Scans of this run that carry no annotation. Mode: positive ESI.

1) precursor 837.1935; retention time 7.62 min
peak_mz	146.988	158.970	167.055	184.073	185.069	226.952	239.098	299.058	355.064	356.071	652.550	653.588	776.601	837.199
rel. int.	11	13	9	100	10	18	12	15	10	14	11	9	12	77

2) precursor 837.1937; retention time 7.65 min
peak_mz	146.980	184.073	185.076	226.950	239.097	299.063	300.061	355.048	356.064	652.615	653.594	776.582	778.577	837.197
rel. int.	9	100	8	12	10	14	9	8	12	18	12	9	8	88

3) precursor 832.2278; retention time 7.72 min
peak_mz	146.983	167.055	184.074	185.075	225.048	226.949	239.089	281.056	299.058	300.064	355.064	356.064	357.053	359.025
rel. int.	7	11	100	8	8	10	17	6	25	7	27	12	6	12

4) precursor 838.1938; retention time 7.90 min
peak_mz	146.984	184.076	200.957	226.950	355.060	356.069	357.070	362.926	430.906	652.585	653.595	768.498	835.661	838.199
rel. int.	5	34	5	13	4	5	13	7	6	13	5	12	7	100

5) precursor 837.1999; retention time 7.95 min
peak_mz	167.060	184.072	226.950	239.096	299.057	301.058	355.065	356.075	357.062	652.603	768.491	776.579	835.670	837.197
rel. int.	5	49	12	10	9	5	10	7	7	9	5	9	6	100

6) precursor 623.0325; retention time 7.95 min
peak_mz	289.949	331.950	351.955	393.969	413.976	415.981	455.977	457.990	476.000	477.992	540.008	541.013	558.019	623.032
rel. int.	11	14	12	29	14	14	11	16	31	31	100	15	25	84

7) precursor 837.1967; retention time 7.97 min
peak_mz	167.057	184.072	226.955	239.092	299.051	299.068	300.063	329.242	355.068	356.070	359.034	652.601	776.566	837.199
rel. int.	7	46	12	12	5	5	6	5	8	8	6	12	5	100

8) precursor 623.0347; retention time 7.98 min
peak_mz	125.992	351.964	393.966	413.980	415.947	415.976	455.956	455.996	475.988	477.984	540.006	541.002	558.012	623.035
rel. int.	9	14	18	13	11	10	11	13	19	49	81	13	24	100

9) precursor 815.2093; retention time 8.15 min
peak_mz	167.056	184.074	185.077	200.952	225.040	239.092	299.058	336.924	355.069	356.065	357.063	359.027	373.076	415.037
rel. int.	4	100	7	3	3	13	9	3	21	8	5	4	3	4

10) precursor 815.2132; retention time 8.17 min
peak_mz	167.056	184.073	185.076	200.955	225.043	239.095	285.001	299.062	300.059	301.051	336.927	355.066	357.066	359.034
rel. int.	7	100	6	4	4	12	4	11	4	3	4	11	3	5

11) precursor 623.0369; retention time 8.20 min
peak_mz	226.946	289.944	331.953	393.970	413.971	415.952	455.985	457.988	475.997	477.986	540.007	541.011	558.008	623.029
rel. int.	13	12	18	49	16	18	27	16	23	41	100	13	35	95

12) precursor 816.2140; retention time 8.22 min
peak_mz	167.059	184.073	185.080	200.952	225.048	226.950	239.097	285.008	299.060	300.061	355.071	356.071	359.027	415.039
rel. int.	6	100	5	5	5	4	14	6	15	4	12	4	7	4

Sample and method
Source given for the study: animalia
MS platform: maXis
Preparation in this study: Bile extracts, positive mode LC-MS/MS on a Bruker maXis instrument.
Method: positive mode LC-MS/MS, maXis
Material: bile
Dataset: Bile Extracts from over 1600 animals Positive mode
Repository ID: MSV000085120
